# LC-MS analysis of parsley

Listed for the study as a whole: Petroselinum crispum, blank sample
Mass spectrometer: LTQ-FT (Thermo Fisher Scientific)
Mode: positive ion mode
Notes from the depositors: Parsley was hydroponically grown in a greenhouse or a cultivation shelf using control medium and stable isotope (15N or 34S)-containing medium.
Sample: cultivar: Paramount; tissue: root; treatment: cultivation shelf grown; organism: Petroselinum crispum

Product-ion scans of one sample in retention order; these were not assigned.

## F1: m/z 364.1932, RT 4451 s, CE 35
121.9204=1000, 122.9847=294, 123.9354=287, 243.1020=193, 244.1288=341, 275.2503=71, 276.1641=214, 277.1360=106, 347.2752=140, 348.2703=64

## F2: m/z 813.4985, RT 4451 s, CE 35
553.5094=124, 599.8279=197, 661.9324=147, 676.1198=207, 685.4703=122, 694.0234=139, 783.2503=125, 784.3397=162, 791.5629=265, 796.3232=1000

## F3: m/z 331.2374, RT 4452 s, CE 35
109.9295=25, 202.0611=27, 205.1251=21, 272.2400=145, 286.2609=66, 296.3214=35, 314.2843=1000, 315.3646=24

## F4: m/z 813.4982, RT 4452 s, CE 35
367.4263=780, 652.2826=815, 661.1131=702, 697.7853=855, 709.6679=806, 747.9543=753, 752.5043=826, 760.8494=775, 770.3451=830, 781.8028=1000

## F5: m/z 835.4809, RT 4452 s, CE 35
353.3727=308, 429.3510=1000, 716.5801=145, 759.4413=490, 760.5150=156, 762.0981=225, 791.8356=919, 792.6523=160, 817.7639=331, 818.6594=269

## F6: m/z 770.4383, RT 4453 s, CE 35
435.5102=452, 601.6076=306, 611.8779=231, 643.2168=441, 709.2065=338, 725.6575=225, 728.6277=328, 736.4887=314, 754.1324=574, 755.4260=1000

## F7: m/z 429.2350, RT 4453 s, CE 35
353.3054=1000, 385.2557=52

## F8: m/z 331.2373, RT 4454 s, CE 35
110.0704=27, 202.0267=31, 222.1342=23, 272.2226=149, 286.3248=53, 296.3375=50, 314.2218=1000, 315.3453=21

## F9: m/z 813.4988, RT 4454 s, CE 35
550.5633=239, 601.3518=217, 686.5807=219, 738.8185=267, 754.4329=253, 770.1918=219, 778.4086=392, 792.9732=265, 796.3531=1000, 797.0540=290

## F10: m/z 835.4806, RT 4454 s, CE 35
429.3755=1000, 532.5329=237, 593.7931=218, 715.5856=446, 748.6146=242, 760.6122=575, 775.8071=217, 791.4909=986, 792.5536=831, 818.4659=807

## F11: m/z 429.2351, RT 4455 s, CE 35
353.2812=1000, 385.4115=54

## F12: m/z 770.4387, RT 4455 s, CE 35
441.7016=300, 531.2605=325, 696.2195=481, 710.7764=547, 742.2064=371, 746.7635=751, 750.1768=428, 753.6801=447, 754.6497=1000, 755.5144=356

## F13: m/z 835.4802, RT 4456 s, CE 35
353.3635=228, 429.3481=1000, 715.5521=445, 716.8560=224, 759.7183=370, 760.5162=277, 791.2286=346, 791.8817=151, 792.5723=353, 818.1768=608

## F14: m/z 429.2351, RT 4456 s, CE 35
353.2812=1000, 385.2955=48

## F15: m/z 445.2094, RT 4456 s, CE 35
369.3357=1000, 371.8387=55, 375.2310=149, 398.4810=103, 399.3086=76, 401.4400=125, 407.4760=126, 426.2175=63, 427.3338=165, 435.8227=97

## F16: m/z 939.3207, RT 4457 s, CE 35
614.8835=273, 800.1690=280, 809.5508=474, 810.4235=318, 823.6285=305, 902.7171=272, 906.5511=195, 916.0604=317, 920.6179=1000, 921.5870=220

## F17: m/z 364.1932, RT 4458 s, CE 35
121.9379=1000, 243.1129=383, 275.1853=251, 320.2271=38, 321.3025=23, 346.1301=97

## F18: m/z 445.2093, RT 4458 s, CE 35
369.3192=1000, 371.6855=35, 375.3620=180, 399.2895=108, 401.3861=125, 407.4468=99, 421.9025=35, 426.4151=96, 427.4244=119, 435.2343=38

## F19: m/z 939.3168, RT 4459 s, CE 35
665.5524=257, 744.4296=242, 809.6210=527, 810.6306=378, 833.3306=354, 888.6843=229, 902.5684=394, 906.7112=415, 920.4761=886, 921.4536=1000

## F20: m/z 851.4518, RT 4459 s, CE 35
419.4230=124, 699.5763=532, 730.8891=156, 731.6895=513, 763.5305=189, 774.9988=128, 775.6609=802, 805.9099=99, 807.4064=1000, 833.5165=159

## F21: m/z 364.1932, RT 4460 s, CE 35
121.8820=1000, 243.1206=412, 275.2046=242, 277.2081=32, 318.3168=25, 320.1669=41, 321.3062=32, 331.3491=23, 346.3720=97

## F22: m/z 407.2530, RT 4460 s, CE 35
288.3402=23, 320.2313=865, 331.2758=226, 345.2787=148, 363.3178=132, 372.3225=27, 375.3508=111, 389.3461=1000, 390.3089=71

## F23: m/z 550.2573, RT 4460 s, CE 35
403.2728=1000, 421.1391=91, 475.3926=83, 532.3812=23

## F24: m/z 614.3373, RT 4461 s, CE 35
493.4662=219, 505.6513=184, 525.5000=209, 554.6615=197, 567.9498=161, 573.4632=218, 583.3751=161, 595.5189=371, 596.3884=1000, 597.5289=323

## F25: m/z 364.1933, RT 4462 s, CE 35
121.9211=1000, 243.2234=350, 275.2458=266, 320.2407=66, 321.3330=30, 346.3358=87

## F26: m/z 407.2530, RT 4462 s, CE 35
288.2193=21, 320.2631=813, 331.3130=272, 345.2797=145, 347.3912=24, 363.3011=138, 372.2694=28, 375.2774=108, 389.3098=1000, 390.2694=72

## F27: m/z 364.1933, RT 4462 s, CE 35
121.9239=1000, 123.0089=41, 243.1354=297, 244.2147=63, 275.1779=204, 276.1628=41, 321.3348=20, 346.2934=97, 347.2702=34

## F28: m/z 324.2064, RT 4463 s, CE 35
212.1642=28, 268.1319=1000

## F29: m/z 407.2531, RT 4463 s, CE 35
320.2646=783, 331.4022=221, 345.2869=124, 363.2790=121, 375.3053=96, 389.3125=1000, 390.2976=71

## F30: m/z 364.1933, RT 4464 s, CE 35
121.9108=1000, 123.0230=40, 243.1172=288, 244.2027=58, 275.1301=193, 276.1336=49, 321.3600=29, 346.2068=73, 347.1761=40

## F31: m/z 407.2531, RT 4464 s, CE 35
320.2859=895, 321.3727=500, 345.2781=260, 346.3307=190, 347.3431=113, 363.3410=198, 372.2675=160, 375.2953=178, 389.3560=577, 390.3423=1000

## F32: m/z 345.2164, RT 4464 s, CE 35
174.1078=70, 176.0294=65, 191.0411=126, 272.2468=55, 284.2516=432, 300.1682=774, 302.2540=138, 326.3282=135, 327.2297=236, 328.2494=1000

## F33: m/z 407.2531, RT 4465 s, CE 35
320.2600=996, 321.2690=537, 331.2953=119, 345.3099=348, 346.3061=185, 363.4259=190, 364.3159=109, 375.2529=176, 389.3053=561, 390.3479=1000

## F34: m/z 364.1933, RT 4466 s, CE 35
121.9313=1000, 122.9738=45, 243.1317=301, 244.1927=77, 275.1508=185, 276.1519=50, 321.1637=33, 346.2934=85, 347.2423=44

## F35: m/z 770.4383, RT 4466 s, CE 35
458.1208=385, 481.4708=413, 617.5971=411, 634.3471=638, 696.0999=472, 711.8106=498, 735.1865=479, 742.7131=420, 751.9227=638, 752.5686=1000

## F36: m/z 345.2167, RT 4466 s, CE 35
147.9981=59, 174.0784=66, 176.0892=63, 191.1376=167, 272.2018=53, 284.2261=500, 300.1638=847, 302.2900=139, 327.4043=334, 328.2514=1000

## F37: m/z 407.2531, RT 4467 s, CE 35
320.2438=595, 321.3466=753, 332.3928=173, 345.2992=219, 346.2630=136, 363.3328=115, 364.2805=111, 375.2197=112, 376.3480=110, 390.3640=1000

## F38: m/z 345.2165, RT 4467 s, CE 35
148.0610=73, 173.9971=73, 190.9830=152, 272.2113=57, 282.2924=49, 284.2058=456, 300.1387=821, 302.3085=147, 326.3369=86, 328.2737=1000

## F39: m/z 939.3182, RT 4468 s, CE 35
673.6154=296, 755.4236=263, 772.1150=335, 772.7709=260, 809.3751=933, 836.6981=242, 895.4708=371, 907.8471=276, 920.5515=1000, 921.5179=414

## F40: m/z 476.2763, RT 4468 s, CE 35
335.2670=1000, 458.2597=57

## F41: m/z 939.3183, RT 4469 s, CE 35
635.4621=1000, 666.4500=211, 742.6779=210, 755.0885=243, 769.1772=208, 773.0617=665, 814.8604=273, 895.7853=290, 921.4806=532, 922.5320=516

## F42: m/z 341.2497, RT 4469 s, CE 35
121.0041=25, 135.1435=37, 231.1467=22, 256.2173=23, 305.2899=23, 323.2493=1000

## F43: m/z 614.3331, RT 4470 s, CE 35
485.4754=289, 497.5108=262, 521.9044=270, 556.6699=275, 569.4940=377, 582.4919=660, 595.3406=905, 596.3781=1000, 597.3635=401, 605.6558=431

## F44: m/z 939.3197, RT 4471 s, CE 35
635.3735=1000, 663.1590=165, 755.4262=182, 772.1615=182, 773.0494=159, 805.4938=134, 810.5872=244, 878.8320=227, 917.8299=134, 924.4417=222

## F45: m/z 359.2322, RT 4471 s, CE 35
148.0742=123, 193.1634=65, 205.1366=140, 272.1772=301, 282.2064=99, 300.1717=586, 314.2615=68, 324.2800=118, 341.3929=466, 342.2680=1000

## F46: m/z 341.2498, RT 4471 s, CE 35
121.0697=24, 135.1664=37, 247.3018=56, 256.2389=26, 305.2148=31, 323.2476=1000

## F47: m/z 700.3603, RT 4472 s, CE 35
391.2933=81, 393.3071=400, 457.5186=84, 552.3691=170, 553.4782=505, 570.3607=188, 571.4166=1000, 625.4066=211, 681.7535=135, 682.5269=284

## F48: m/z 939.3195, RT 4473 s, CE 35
545.3043=156, 635.3386=1000, 755.5053=773, 772.1203=119, 773.3326=468, 774.1630=157, 800.6299=211, 893.0354=126, 921.1572=199, 922.2061=481

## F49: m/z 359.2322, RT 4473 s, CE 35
148.0501=126, 188.1626=60, 205.1394=127, 272.1665=326, 276.2008=60, 282.2772=91, 300.1901=705, 314.2943=59, 324.2531=119, 342.3074=1000

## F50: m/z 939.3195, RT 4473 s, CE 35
588.5717=467, 635.3879=1000, 636.4092=558, 756.4847=327, 761.8953=490, 774.4221=414, 793.7119=253, 896.8329=374, 913.0947=279, 922.7807=574

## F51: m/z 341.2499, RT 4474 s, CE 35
121.0727=35, 135.0490=28, 149.0831=28, 217.1659=20, 231.2380=21, 247.2795=54, 256.1744=21, 305.3789=23, 323.2622=1000

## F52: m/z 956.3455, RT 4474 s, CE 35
473.4053=1000, 565.7946=229, 576.1296=534, 721.3272=267, 775.3997=236, 809.6714=296, 824.5505=514, 919.9279=289, 937.4299=891, 938.1443=880

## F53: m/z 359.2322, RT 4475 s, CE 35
148.0911=92, 188.0607=49, 193.0729=56, 205.1431=138, 272.2194=285, 282.2329=89, 300.2151=598, 314.3569=44, 324.2760=112, 342.2965=1000

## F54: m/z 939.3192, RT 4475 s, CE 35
635.9922=484, 636.6411=365, 774.3994=410, 803.1534=461, 881.6318=327, 909.1988=359, 912.6639=353, 922.2043=1000, 922.8064=925, 923.4488=680

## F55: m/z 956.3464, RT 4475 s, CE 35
473.2477=771, 648.4813=433, 721.3640=686, 756.3262=437, 808.4232=808, 835.2361=577, 856.3630=508, 862.4660=522, 911.6068=1000, 938.7387=494

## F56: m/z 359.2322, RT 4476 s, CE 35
148.0268=169, 205.0855=156, 272.1938=407, 282.2300=127, 300.1723=740, 301.2149=162, 324.2686=163, 341.4069=299, 342.2795=1000, 343.3134=307

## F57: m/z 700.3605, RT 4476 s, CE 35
392.3188=121, 393.3030=336, 442.3137=173, 552.4263=236, 553.4578=456, 570.3300=117, 571.3549=1000, 625.3674=226, 681.4946=129, 682.4435=369

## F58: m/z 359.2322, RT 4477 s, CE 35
147.9946=186, 205.1194=153, 272.2313=452, 282.2333=133, 300.2195=779, 301.2611=234, 324.2239=164, 341.4004=347, 342.2861=1000, 343.3784=404

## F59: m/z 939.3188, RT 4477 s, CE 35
618.3261=411, 635.3117=779, 636.3845=1000, 661.4028=441, 773.8391=487, 801.7487=773, 811.2516=487, 842.4741=480, 896.3699=455, 923.5777=482

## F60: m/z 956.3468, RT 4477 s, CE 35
473.3140=609, 614.6572=286, 721.0746=403, 766.4005=278, 807.8972=270, 824.2415=338, 911.5246=609, 919.5826=277, 937.4216=894, 938.6389=1000

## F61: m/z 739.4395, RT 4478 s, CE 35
381.3647=1000, 403.4841=37, 481.4517=44, 664.8422=22, 679.4932=28, 703.3190=23, 721.0131=65, 721.6785=96, 722.6885=27

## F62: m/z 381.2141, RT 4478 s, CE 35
226.1303=55, 293.2986=68, 323.2169=53, 345.0579=38, 349.1422=48, 353.2878=158, 359.0982=46, 362.2567=249, 363.2636=1000, 364.3391=36

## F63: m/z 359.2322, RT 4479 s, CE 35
147.9318=178, 205.0111=141, 272.2121=416, 282.1899=121, 300.2039=706, 301.2399=218, 324.3310=139, 341.4023=322, 342.2906=1000, 343.2928=342

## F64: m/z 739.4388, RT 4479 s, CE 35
381.3671=1000, 402.1582=25, 403.3265=42, 481.3890=51, 720.8132=86, 721.6763=141, 722.4733=20

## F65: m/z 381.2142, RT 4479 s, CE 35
291.1714=41, 297.1552=52, 308.3575=33, 321.1979=53, 334.8101=48, 353.3111=134, 362.3179=431, 363.3129=1000, 371.2330=188, 372.0165=54

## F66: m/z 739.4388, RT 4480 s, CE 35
381.2924=1000, 382.3207=415, 403.3140=35, 405.4993=29, 447.4590=29, 705.0976=26, 707.9611=27, 721.5198=75, 722.4763=114, 723.4875=103

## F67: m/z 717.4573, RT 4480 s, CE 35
409.2103=927, 410.3085=844, 569.4308=688, 570.4418=1000, 587.3322=152, 588.4182=183, 641.5054=197, 642.5004=250, 698.6387=318, 699.5287=440

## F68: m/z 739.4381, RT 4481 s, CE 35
381.3511=1000, 403.3212=32, 679.5499=20, 721.5501=78, 722.5421=29

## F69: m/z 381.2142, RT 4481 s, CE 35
248.1718=54, 293.1120=76, 296.8135=41, 321.3218=57, 353.3335=136, 359.7666=57, 362.3914=281, 363.2982=1000, 371.1812=66, 372.0050=74

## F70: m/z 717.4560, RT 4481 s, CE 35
308.1393=140, 409.3383=825, 410.3169=860, 569.4263=554, 570.4518=1000, 587.2753=301, 588.2385=259, 642.5644=219, 698.7125=193, 699.6239=482

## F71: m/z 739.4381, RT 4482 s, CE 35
381.2853=1000, 382.3751=388, 403.1347=48, 404.3552=53, 405.4556=28, 708.1010=34, 721.5558=68, 722.4775=146, 723.5172=38

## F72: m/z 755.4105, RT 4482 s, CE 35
397.3079=478, 497.3473=199, 529.4089=215, 617.4244=284, 635.4524=439, 695.4797=199, 711.5058=220, 736.8287=343, 737.5270=1000, 738.5936=497

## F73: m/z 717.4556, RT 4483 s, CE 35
409.3382=1000, 410.3100=651, 569.4288=623, 570.4164=745, 587.2689=250, 588.3968=216, 641.4304=177, 642.5189=255, 698.3559=208, 699.4801=202

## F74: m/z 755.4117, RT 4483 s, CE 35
397.2870=542, 497.3020=166, 513.3726=210, 515.4860=142, 521.3127=156, 583.5345=151, 635.5367=327, 636.4324=333, 736.6048=219, 737.4314=1000

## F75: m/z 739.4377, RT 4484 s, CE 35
381.2665=1000, 382.3520=595, 403.3485=42, 404.1230=36, 405.4364=32, 586.3934=21, 680.3649=29, 721.6460=56, 722.5409=87, 723.5438=71

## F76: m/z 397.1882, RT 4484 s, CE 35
213.1356=65, 230.1541=83, 271.2757=90, 351.0526=130, 361.2920=97, 367.4154=117, 378.3541=279, 379.3035=1000, 380.2235=228, 388.1525=74

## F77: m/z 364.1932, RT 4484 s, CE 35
121.9114=1000, 205.1989=52, 243.1283=383, 275.1345=277, 286.3414=124, 318.1921=37, 320.3392=136, 328.3653=129, 345.2701=171, 346.2916=182

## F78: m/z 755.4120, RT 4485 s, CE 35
397.2058=707, 513.6245=126, 583.4797=220, 601.4155=186, 609.5283=120, 635.4336=384, 636.3882=192, 648.6136=140, 737.3192=1000, 738.4389=415

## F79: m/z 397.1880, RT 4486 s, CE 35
230.1092=108, 271.1628=49, 337.3824=58, 338.2704=59, 349.6911=43, 355.4054=48, 367.2537=82, 378.3418=250, 379.3126=1000, 380.2440=147

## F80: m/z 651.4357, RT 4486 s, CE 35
271.1548=176, 425.3600=56, 519.1614=130, 601.2830=175, 633.4105=1000

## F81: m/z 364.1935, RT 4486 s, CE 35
121.9382=1000, 205.1610=37, 243.2224=366, 275.1857=212, 286.2418=122, 320.2418=151, 328.2614=131, 331.3431=55, 345.2393=124, 346.2888=227

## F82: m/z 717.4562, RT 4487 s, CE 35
409.1867=765, 410.3026=547, 411.4164=391, 569.5875=218, 570.5154=286, 571.4644=1000, 588.4202=115, 589.4523=372, 643.5248=252, 700.4860=652

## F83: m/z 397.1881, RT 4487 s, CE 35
230.1120=188, 242.9117=65, 275.1364=71, 312.2272=63, 338.3156=125, 355.2209=104, 378.4663=440, 379.3023=1000, 380.3885=242, 387.3111=67

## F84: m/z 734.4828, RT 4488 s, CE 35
378.2542=933, 528.5535=301, 555.9571=354, 591.5510=376, 666.1498=264, 673.7972=379, 683.1891=322, 710.6844=719, 715.6164=764, 716.4418=1000

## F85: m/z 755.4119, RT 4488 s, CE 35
397.3834=645, 398.4651=304, 515.4390=142, 583.4603=163, 584.5037=202, 718.4185=164, 724.7127=148, 737.5257=456, 738.5224=1000, 739.5805=193

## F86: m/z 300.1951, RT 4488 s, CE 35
130.0567=82, 147.9690=1000, 172.0633=174, 184.0979=151, 188.1135=222, 202.0422=138, 240.2003=177, 258.1386=175, 272.2833=994, 282.1718=963

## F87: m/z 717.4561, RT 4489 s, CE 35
409.2896=714, 410.3434=745, 411.3207=371, 569.3274=200, 570.4487=543, 571.3848=959, 589.3903=559, 643.3820=246, 699.5396=437, 700.5214=1000

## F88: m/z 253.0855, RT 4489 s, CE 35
128.9538=96, 151.0778=1000, 152.0026=81, 197.0740=77, 211.0590=31, 217.2090=73, 225.0748=152, 234.1446=37, 235.1421=236, 238.1000=194

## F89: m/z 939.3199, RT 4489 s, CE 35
512.0405=145, 651.9686=192, 772.3078=225, 833.5176=169, 875.2242=198, 877.9450=210, 894.2755=172, 903.3674=174, 920.6711=1000, 921.6650=271

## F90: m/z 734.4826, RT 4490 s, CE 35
378.0748=713, 554.6243=430, 555.4538=341, 573.4341=254, 587.4174=590, 636.6233=492, 656.4807=256, 703.5372=273, 716.0418=1000, 717.5107=309

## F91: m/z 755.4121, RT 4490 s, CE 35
397.2667=799, 398.2048=591, 515.2448=285, 584.4531=598, 609.5336=269, 690.5486=287, 737.8170=557, 738.4521=1000, 739.4934=968, 741.9368=255

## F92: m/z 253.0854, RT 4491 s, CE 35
129.0418=141, 150.9435=1000, 152.1930=88, 166.9752=48, 169.1263=48, 197.1683=79, 224.0828=48, 225.1838=131, 235.1391=101, 238.0726=157

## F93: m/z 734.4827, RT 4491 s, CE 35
519.6854=188, 555.5712=337, 678.4705=245, 690.5427=190, 702.6536=218, 715.3015=271, 716.2424=1000, 717.2758=188, 719.3592=277, 720.5157=204

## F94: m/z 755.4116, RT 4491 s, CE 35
397.3206=1000, 398.4528=361, 583.3204=209, 584.3746=526, 609.5143=304, 618.4507=214, 635.9930=303, 656.4511=213, 738.5067=672, 739.6312=342

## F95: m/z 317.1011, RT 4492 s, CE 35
231.0508=75, 232.0372=80, 233.0332=1000

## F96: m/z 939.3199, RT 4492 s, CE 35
562.4661=537, 683.5716=427, 801.4086=665, 810.7184=604, 863.5854=403, 882.6072=451, 903.2861=490, 915.4544=658, 920.3788=1000, 921.0565=662

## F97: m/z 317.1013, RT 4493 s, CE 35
231.0674=90, 232.0126=76, 233.0205=1000

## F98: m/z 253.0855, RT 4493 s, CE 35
102.9464=49, 129.0316=161, 151.0356=1000, 152.0622=36, 197.1485=93, 217.0758=69, 225.2352=118, 235.2885=142, 238.1256=333, 239.2604=54

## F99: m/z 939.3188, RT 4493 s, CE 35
634.5881=406, 714.2805=414, 809.8675=517, 851.8170=641, 854.8983=545, 895.7144=457, 902.4264=543, 911.3795=502, 920.3994=976, 921.5746=1000

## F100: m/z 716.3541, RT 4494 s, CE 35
257.2117=46, 308.2004=83, 313.1422=57, 391.3896=74, 409.3127=1000, 569.3762=887, 587.2736=157, 641.4472=289, 697.4219=33, 698.4742=319
